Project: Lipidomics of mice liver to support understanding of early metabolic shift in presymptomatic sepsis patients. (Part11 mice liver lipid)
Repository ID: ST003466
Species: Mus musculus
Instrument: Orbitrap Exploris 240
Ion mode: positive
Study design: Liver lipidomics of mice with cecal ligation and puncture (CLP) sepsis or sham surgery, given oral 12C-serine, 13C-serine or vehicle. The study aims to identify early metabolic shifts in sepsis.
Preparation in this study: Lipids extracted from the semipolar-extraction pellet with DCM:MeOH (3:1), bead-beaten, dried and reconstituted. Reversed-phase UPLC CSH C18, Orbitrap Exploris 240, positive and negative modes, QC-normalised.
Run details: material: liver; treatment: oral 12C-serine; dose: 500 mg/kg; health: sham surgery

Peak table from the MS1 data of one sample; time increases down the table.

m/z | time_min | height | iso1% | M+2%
1034.798 | 5.91 | 1.3e5 | - | -
226.159 | 5.91 | 1.3e5 | - | -
768.553 | 5.92 | 3.0e5 | 51 | -
462.733 | 5.92 | 1.9e5 | - | -
333.300 | 5.92 | 1.1e5 | - | -
840.506 | 5.94 | 9.7e5 | 62 | 21
940.511 | 5.94 | 5.1e5 | - | -
908.493 | 5.94 | 4.6e5 | 42 | -
912.514 | 5.94 | 4.1e5 | - | -
814.606 | 5.94 | 3.4e5 | - | -
398.256 | 5.94 | 2.1e5 | - | -
898.482 | 5.94 | 2.1e5 | - | -
525.381 | 5.94 | 1.8e5 | - | -
914.514 | 5.94 | 1.6e5 | - | -
876.504 | 5.95 | 2.8e5 | - | -
779.036 | 5.95 | 2.1e5 | - | -
514.395 | 5.95 | 1.4e5 | - | -
863.510 | 5.96 | 2.8e5 | - | -
775.525 | 5.96 | 2.6e5 | 115 | -
350.254 | 5.96 | 2.2e5 | - | -
830.482 | 5.96 | 2.2e5 | - | -
836.493 | 5.96 | 2.1e5 | - | -
418.880 | 5.96 | 1.3e5 | - | -
397.754 | 5.97 | 3.4e5 | - | -
258.098 | 5.97 | 1.9e5 | - | -
360.363 | 5.98 | 5.7e5 | - | -
757.647 | 5.98 | 4.8e5 | - | -
941.515 | 5.98 | 1.9e5 | - | -
203.081 | 5.99 | 5.0e5 | - | -
496.420 | 5.99 | 2.4e5 | - | -
557.454 | 6.00 | 2.5e5 | - | -
815.602 | 6.02 | 2.5e5 | - | -
388.394 | 6.03 | 9.7e5 | - | -
810.505 | 6.03 | 5.7e5 | 72 | -
748.309 | 6.03 | 3.2e5 | 75 | -
512.416 | 6.03 | 3.1e5 | - | -
482.405 | 6.03 | 3.0e5 | - | -
886.508 | 6.03 | 2.9e5 | - | -
804.046 | 6.04 | 4.2e5 | - | -
227.450 | 6.04 | 3.6e5 | - | -
800.535 | 6.04 | 3.6e5 | 86 | -
201.645 | 6.04 | 3.4e5 | - | -
440.358 | 6.04 | 3.3e5 | - | -
887.515 | 6.04 | 2.8e5 | - | -
817.560 | 6.04 | 2.8e5 | - | -
896.539 | 6.05 | 1.1e6 | 35 | -
890.521 | 6.05 | 9.2e5 | 78 | 28
820.575 | 6.05 | 8.2e5 | - | -
962.530 | 6.05 | 5.9e5 | 67 | -
913.526 | 6.05 | 5.0e5 | - | -
825.540 | 6.05 | 4.9e5 | 105 | -
990.526 | 6.05 | 4.5e5 | - | -
304.300 | 6.05 | 3.3e5 | - | -
201.640 | 6.05 | 3.1e5 | - | -
733.800 | 6.05 | 2.7e5 | - | -
818.511 | 6.07 | 1.1e6 | 52 | -
840.551 | 6.07 | 4.2e5 | - | -
864.621 | 6.07 | 3.2e5 | 75 | -
829.052 | 6.08 | 5.1e5 | - | -
422.762 | 6.08 | 4.3e5 | - | -
958.508 | 6.08 | 4.2e5 | - | -
864.510 | 6.08 | 3.4e5 | - | -
468.390 | 6.08 | 1.9e5 | - | -
760.224 | 6.09 | 2.8e5 | - | -
861.547 | 6.09 | 2.8e5 | - | -
760.491 | 6.10 | 8.4e5 | 52 | -
811.593 | 6.10 | 2.4e5 | - | -
728.525 | 6.10 | 1.6e5 | - | -
782.469 | 6.12 | 2.7e5 | 50 | -
776.457 | 6.12 | 2.5e5 | - | -
382.317 | 6.12 | 1.4e5 | - | -
878.574 | 6.13 | 6.2e5 | 46 | -
747.517 | 6.13 | 3.6e5 | 31 | -
850.251 | 6.13 | 2.7e5 | 75 | -
704.517 | 6.13 | 1.5e5 | - | -
658.510 | 6.13 | 1.3e5 | - | -
855.571 | 6.13 | 1.2e5 | - | -
601.519 | 6.13 | 1.1e5 | - | -
764.546 | 6.14 | 1.1e6 | 51 | 15
844.441 | 6.14 | 1.6e5 | - | -
842.591 | 6.14 | 1.6e5 | 70 | -
543.340 | 6.14 | 1.2e5 | - | -
700.426 | 6.14 | 1.2e5 | - | -
220.935 | 6.14 | 1.2e5 | - | -
575.503 | 6.15 | 4.5e5 | 31 | -
851.635 | 6.15 | 1.9e5 | - | -
245.100 | 6.15 | 1.5e5 | - | -
883.531 | 6.15 | 1.2e5 | - | -
784.487 | 6.16 | 1.5e5 | - | -
748.561 | 6.16 | 1.1e5 | - | -
769.499 | 6.17 | 1.8e5 | 60 | -
350.892 | 6.21 | 2.1e5 | - | -
718.539 | 6.22 | 4.6e5 | 56 | -
748.310 | 6.24 | 1.5e5 | - | -
770.063 | 6.25 | 1.6e5 | - | -
753.055 | 6.25 | 1.4e5 | - | -
582.473 | 6.26 | 8.5e5 | 32 | -
751.583 | 6.26 | 6.1e5 | 35 | -
810.530 | 6.26 | 3.3e5 | - | -
475.741 | 6.28 | 2.8e5 | - | -
763.071 | 6.28 | 2.5e5 | - | -
801.544 | 6.29 | 7.1e5 | 59 | -
840.624 | 6.29 | 5.5e5 | 54 | -
584.474 | 6.29 | 1.9e5 | - | -
938.532 | 6.31 | 8.8e5 | 44 | 23
790.528 | 6.31 | 6.5e5 | - | -
793.560 | 6.31 | 4.0e5 | 61 | -
902.518 | 6.31 | 3.1e5 | - | -
870.536 | 6.31 | 3.0e5 | - | -
924.487 | 6.31 | 2.4e5 | - | -
811.531 | 6.31 | 2.4e5 | - | -
496.420 | 6.31 | 2.3e5 | - | -
227.452 | 6.31 | 2.0e5 | - | -
368.425 | 6.31 | 2.0e5 | - | -
521.328 | 6.31 | 1.9e5 | - | -
572.437 | 6.31 | 1.3e5 | - | -
726.530 | 6.32 | 9.9e5 | 52 | 23
872.539 | 6.32 | 8.1e5 | 72 | 23
203.086 | 6.32 | 7.9e5 | - | -
966.527 | 6.32 | 7.1e5 | 55 | -
934.511 | 6.32 | 5.5e5 | 64 | -
805.052 | 6.32 | 4.9e5 | - | -
410.762 | 6.32 | 4.6e5 | 55 | -
681.472 | 6.32 | 4.4e5 | 32 | -
889.527 | 6.32 | 4.1e5 | - | -
1219.334 | 6.32 | 3.7e5 | - | -
864.515 | 6.32 | 3.7e5 | - | -
389.397 | 6.32 | 3.5e5 | - | -
941.543 | 6.32 | 3.4e5 | - | -
856.491 | 6.32 | 3.2e5 | - | -
792.551 | 6.32 | 3.1e5 | - | -
844.529 | 6.32 | 2.2e5 | - | -
980.580 | 6.32 | 2.0e5 | - | -
394.316 | 6.32 | 2.0e5 | - | -
225.132 | 6.32 | 1.3e5 | - | -
802.043 | 6.33 | 7.2e5 | - | -
890.576 | 6.33 | 5.8e5 | 44 | -
740.547 | 6.33 | 4.9e5 | 69 | -
862.509 | 6.33 | 4.2e5 | - | -
851.543 | 6.33 | 2.7e5 | - | -
835.536 | 6.33 | 2.4e5 | 119 | -
826.605 | 6.33 | 2.2e5 | - | -
869.533 | 6.33 | 1.9e5 | - | -
354.285 | 6.33 | 1.4e5 | - | -
791.536 | 6.34 | 2.5e5 | - | -
227.449 | 6.34 | 2.0e5 | - | -
558.421 | 6.34 | 1.9e5 | - | -
904.590 | 6.35 | 5.1e5 | 51 | -
482.405 | 6.35 | 2.8e5 | - | -
736.489 | 6.36 | 4.2e5 | - | -
1011.085 | 6.36 | 1.8e5 | - | -
556.442 | 6.36 | 1.3e5 | - | -
758.474 | 6.37 | 1.5e5 | - | -
745.712 | 6.38 | 2.0e5 | - | -
769.897 | 6.39 | 1.4e5 | - | -
798.458 | 6.39 | 1.2e5 | - | -
777.076 | 6.39 | 1.2e5 | - | -
856.584 | 6.42 | 4.1e5 | 56 | -
450.431 | 6.42 | 2.8e5 | 35 | -
745.380 | 6.42 | 1.2e5 | - | -
350.892 | 6.43 | 2.0e5 | - | -
522.150 | 6.43 | 1.7e5 | - | -
560.902 | 6.44 | 1.5e5 | 81 | -
228.105 | 6.46 | 1.6e5 | - | -
658.509 | 6.46 | 1.2e5 | - | -
745.879 | 6.47 | 1.2e5 | - | -
808.487 | 6.48 | 2.2e5 | 52 | -
870.458 | 6.48 | 1.8e5 | 41 | -
802.472 | 6.48 | 1.7e5 | 49 | -
786.503 | 6.50 | 7.2e5 | 53 | -
760.492 | 6.50 | 2.6e5 | 44 | -
344.228 | 6.50 | 1.3e5 | - | -
837.612 | 6.50 | 1.2e5 | 80 | -
753.054 | 6.53 | 1.3e5 | - | -
854.566 | 6.54 | 3.1e5 | 53 | -
848.473 | 6.54 | 1.4e5 | - | -
452.395 | 6.54 | 1.3e5 | - | -
745.713 | 6.54 | 1.3e5 | - | -
892.541 | 6.54 | 1.2e5 | - | -
376.396 | 6.55 | 1.7e5 | - | -
223.064 | 6.55 | 1.5e5 | - | -
816.548 | 6.56 | 3.9e5 | - | -
814.537 | 6.57 | 7.0e5 | 55 | -
227.452 | 6.57 | 1.6e5 | - | -
798.529 | 6.58 | 8.3e5 | 50 | -
742.562 | 6.58 | 7.8e5 | 31 | -
722.513 | 6.58 | 3.4e5 | - | -
840.507 | 6.58 | 3.3e5 | - | -
371.358 | 6.58 | 2.5e5 | - | -
777.333 | 6.58 | 2.2e5 | - | -
614.483 | 6.58 | 1.8e5 | - | -
426.342 | 6.58 | 1.7e5 | - | -
220.935 | 6.58 | 1.6e5 | - | -
394.353 | 6.58 | 1.3e5 | - | -
866.574 | 6.58 | 1.2e5 | - | -
570.547 | 6.59 | 1.2e6 | 47 | -
502.293 | 6.59 | 2.8e5 | - | -
816.590 | 6.59 | 2.7e5 | - | -
242.121 | 6.59 | 2.2e5 | - | -
828.506 | 6.59 | 1.6e5 | - | -
752.522 | 6.60 | 1.2e6 | 57 | 27
882.599 | 6.60 | 5.3e5 | 74 | -
391.754 | 6.60 | 2.9e5 | - | -
786.578 | 6.60 | 2.8e5 | - | -
222.112 | 6.60 | 2.4e5 | - | -
777.569 | 6.60 | 2.1e5 | - | -
654.332 | 6.60 | 1.9e5 | - | -
716.438 | 6.60 | 1.3e5 | - | -
767.536 | 6.61 | 9.6e5 | - | -
788.522 | 6.61 | 7.0e5 | 51 | -
401.738 | 6.61 | 6.3e5 | - | -
214.918 | 6.61 | 4.4e5 | - | -
730.536 | 6.61 | 4.3e5 | 61 | -
388.255 | 6.61 | 2.2e5 | - | -
245.100 | 6.61 | 1.7e5 | - | -
212.143 | 6.61 | 1.7e5 | - | -
397.754 | 6.62 | 5.3e5 | 64 | -
842.591 | 6.62 | 4.7e5 | - | -
904.591 | 6.62 | 3.8e5 | - | -
824.540 | 6.62 | 2.8e5 | - | -
746.605 | 6.62 | 1.9e5 | - | -
255.944 | 6.62 | 1.4e5 | - | -
371.240 | 6.64 | 6.6e5 | - | -
820.584 | 6.64 | 6.3e5 | 61 | -
763.510 | 6.64 | 3.0e5 | - | -
338.342 | 6.64 | 2.3e5 | - | -
408.368 | 6.64 | 1.3e5 | - | -
858.600 | 6.65 | 1.1e6 | 57 | -
371.264 | 6.65 | 9.8e5 | 64 | -
766.573 | 6.65 | 6.0e5 | - | -
228.105 | 6.65 | 1.7e5 | - | -
769.559 | 6.66 | 6.2e5 | - | -
232.928 | 6.66 | 2.1e5 | - | -
827.549 | 6.79 | 8.6e5 | - | -
958.510 | 6.83 | 1.0e6 | - | -
962.531 | 6.84 | 1.2e6 | 69 | -
990.526 | 6.84 | 1.1e6 | - | -
829.503 | 6.84 | 6.3e5 | - | -
886.510 | 6.85 | 7.0e5 | - | -
728.522 | 6.86 | 5.4e5 | - | -
228.105 | 6.88 | 2.2e5 | - | -
793.556 | 6.88 | 2.1e5 | - | -
774.566 | 6.90 | 2.6e5 | - | -
729.526 | 6.91 | 2.1e5 | - | -
839.051 | 6.92 | 3.2e5 | - | -
282.905 | 6.93 | 2.5e5 | - | -
238.099 | 6.93 | 1.9e5 | - | -
304.300 | 6.94 | 2.2e5 | - | -
848.517 | 6.94 | 1.8e5 | - | -
855.068 | 6.95 | 6.4e5 | - | -
760.629 | 6.95 | 3.6e5 | 66 | -
1280.840 | 6.95 | 3.1e5 | - | -
1017.544 | 6.95 | 2.8e5 | - | -
842.562 | 6.95 | 2.7e5 | - | -
933.523 | 6.95 | 2.4e5 | - | -
991.547 | 6.95 | 2.4e5 | - | -
521.328 | 6.95 | 1.7e5 | - | -
440.358 | 6.95 | 1.7e5 | - | -
790.539 | 6.96 | 9.4e5 | 41 | -
922.556 | 6.96 | 8.4e5 | 59 | -
435.770 | 6.96 | 6.4e5 | 54 | -
988.548 | 6.96 | 6.4e5 | 60 | -
939.543 | 6.96 | 4.9e5 | 60 | -
843.572 | 6.96 | 4.6e5 | 67 | -
1294.358 | 6.96 | 3.5e5 | - | -
914.530 | 6.96 | 3.2e5 | - | -
1046.493 | 6.96 | 2.1e5 | - | -
283.175 | 6.96 | 1.7e5 | - | -
558.420 | 6.96 | 1.6e5 | - | -
916.537 | 6.97 | 1.0e6 | 66 | -
851.558 | 6.97 | 6.5e5 | 83 | -
984.526 | 6.97 | 5.2e5 | 62 | -
208.149 | 6.97 | 4.2e5 | - | -
953.536 | 6.97 | 3.3e5 | - | -
730.533 | 6.97 | 2.7e5 | - | -
208.400 | 6.97 | 2.6e5 | - | -
512.415 | 6.97 | 2.2e5 | - | -
371.240 | 6.98 | 4.9e5 | - | -
1016.541 | 6.98 | 4.6e5 | - | -
952.534 | 6.98 | 3.1e5 | - | -
968.500 | 6.98 | 2.3e5 | - | -
208.143 | 6.98 | 2.3e5 | - | -
974.514 | 6.98 | 2.2e5 | - | -
864.529 | 6.98 | 2.1e5 | - | -
208.394 | 6.98 | 2.0e5 | - | -
737.641 | 6.98 | 2.0e5 | - | -
628.195 | 6.98 | 1.6e5 | - | -
764.522 | 6.99 | 1.2e6 | 52 | 16
858.526 | 6.99 | 9.5e5 | - | -
804.551 | 6.99 | 4.4e5 | - | -
874.491 | 6.99 | 3.3e5 | 56 | -
906.509 | 6.99 | 2.9e5 | - | -
920.554 | 6.99 | 2.7e5 | - | -
876.625 | 6.99 | 2.4e5 | - | -
258.098 | 6.99 | 1.8e5 | - | -
890.639 | 7.00 | 5.0e5 | 66 | -
785.578 | 7.00 | 2.8e5 | - | -
918.545 | 7.00 | 2.4e5 | - | -
452.395 | 7.00 | 2.2e5 | - | -
389.397 | 7.02 | 2.7e5 | - | -
424.363 | 7.02 | 1.5e5 | - | -
714.507 | 7.03 | 7.9e5 | 42 | 26
792.592 | 7.03 | 7.1e5 | 54 | -
798.916 | 7.03 | 2.5e5 | - | -
791.585 | 7.03 | 2.1e5 | - | -
804.490 | 7.03 | 2.1e5 | - | -
602.448 | 7.03 | 1.3e5 | - | -
300.145 | 7.04 | 4.3e5 | - | -
500.749 | 7.04 | 3.0e5 | - | -
283.175 | 7.04 | 1.6e5 | - | -
394.353 | 7.04 | 1.3e5 | - | -
239.149 | 7.04 | 1.2e5 | - | -
408.369 | 7.04 | 1.2e5 | - | -
858.599 | 7.05 | 6.6e5 | 57 | -
432.281 | 7.05 | 1.6e5 | - | -
862.561 | 7.05 | 1.4e5 | - | -
224.128 | 7.06 | 9.4e5 | - | -
214.918 | 7.06 | 2.3e5 | - | -
891.526 | 7.06 | 1.3e5 | - | -
220.935 | 7.06 | 1.2e5 | - | -
600.469 | 7.07 | 1.1e5 | - | -
660.492 | 7.08 | 1.9e5 | - | -
558.421 | 7.08 | 1.3e5 | - | -
702.507 | 7.09 | 1.9e5 | - | -
757.387 | 7.09 | 1.1e5 | - | -
731.535 | 7.09 | 1.1e5 | - | -
288.922 | 7.11 | 2.5e5 | - | -
350.892 | 7.11 | 2.2e5 | - | -
484.384 | 7.11 | 2.0e5 | - | -
396.332 | 7.11 | 1.3e5 | - | -
426.343 | 7.11 | 1.3e5 | - | -
865.642 | 7.12 | 1.8e5 | - | -
733.489 | 7.12 | 1.8e5 | - | -
540.447 | 7.12 | 1.3e5 | - | -
816.505 | 7.13 | 4.4e5 | 47 | -
884.493 | 7.13 | 2.4e5 | 62 | -
701.527 | 7.13 | 1.3e5 | - | -
792.091 | 7.13 | 1.1e5 | - | -
245.100 | 7.14 | 1.3e5 | - | -
852.503 | 7.14 | 1.1e5 | - | -
609.326 | 7.15 | 2.0e5 | - | -
242.121 | 7.15 | 1.9e5 | - | -
427.251 | 7.15 | 1.5e5 | - | -
454.462 | 7.16 | 1.7e5 | - | -
510.487 | 7.17 | 2.6e5 | - | -
236.168 | 7.17 | 2.3e5 | - | -
770.512 | 7.18 | 1.1e6 | - | -
926.515 | 7.18 | 5.6e5 | - | -
807.069 | 7.39 | 9.4e5 | - | -
872.539 | 7.39 | 9.4e5 | - | -
828.555 | 7.40 | 7.2e5 | - | -
815.051 | 7.41 | 8.7e5 | - | -
817.559 | 7.41 | 8.4e5 | 111 | -
300.145 | 7.41 | 4.0e5 | - | -
898.554 | 7.42 | 7.4e5 | - | -
360.363 | 7.42 | 4.9e5 | - | -
915.540 | 7.42 | 4.6e5 | - | -
819.574 | 7.43 | 1.2e6 | - | -
964.547 | 7.43 | 5.9e5 | - | -
892.538 | 7.44 | 1.0e6 | - | -
423.770 | 7.45 | 9.1e5 | - | -
831.068 | 7.45 | 7.8e5 | - | -
820.077 | 7.46 | 1.1e6 | - | -
202.149 | 7.49 | 1.0e6 | - | -
1173.336 | 7.65 | 1.2e6 | - | -
1198.811 | 7.66 | 1.1e6 | - | -
1206.323 | 7.66 | 9.0e5 | - | -
910.510 | 7.67 | 9.0e5 | - | -
794.061 | 7.68 | 1.1e6 | - | -
1169.832 | 7.68 | 9.7e5 | - | -
820.529 | 7.68 | 8.6e5 | - | -
1162.347 | 7.68 | 8.4e5 | - | -
791.056 | 7.69 | 9.9e5 | - | -
1196.837 | 7.69 | 8.6e5 | - | -
846.536 | 7.69 | 8.6e5 | - | -
1195.337 | 7.69 | 6.2e5 | 179 | -
914.528 | 7.70 | 9.7e5 | - | -
399.264 | 7.70 | 3.8e5 | - | -
1204.329 | 7.72 | 4.8e5 | - | -
825.043 | 7.72 | 4.5e5 | - | -
805.555 | 7.73 | 7.6e5 | - | -
783.071 | 7.74 | 9.4e5 | - | -
1208.844 | 7.74 | 8.0e5 | - | -
940.545 | 7.74 | 7.0e5 | - | -
1174.857 | 7.74 | 6.1e5 | - | -
874.557 | 7.75 | 9.5e5 | 57 | -
825.546 | 7.75 | 8.3e5 | - | -
892.541 | 7.75 | 6.5e5 | - | -
803.555 | 7.76 | 6.9e5 | 95 | -
968.540 | 7.76 | 5.3e5 | - | -
868.538 | 7.77 | 1.1e6 | 50 | -
804.556 | 7.77 | 1.1e6 | - | -
788.548 | 7.77 | 7.0e5 | - | -
864.526 | 7.77 | 6.1e5 | - | -
717.588 | 7.78 | 5.3e5 | - | -
782.616 | 7.78 | 4.0e5 | - | -
821.549 | 7.78 | 2.2e5 | - | -
807.066 | 7.79 | 1.3e6 | - | -
856.583 | 7.79 | 6.6e5 | - | -
1498.085 | 7.79 | 6.0e5 | - | -
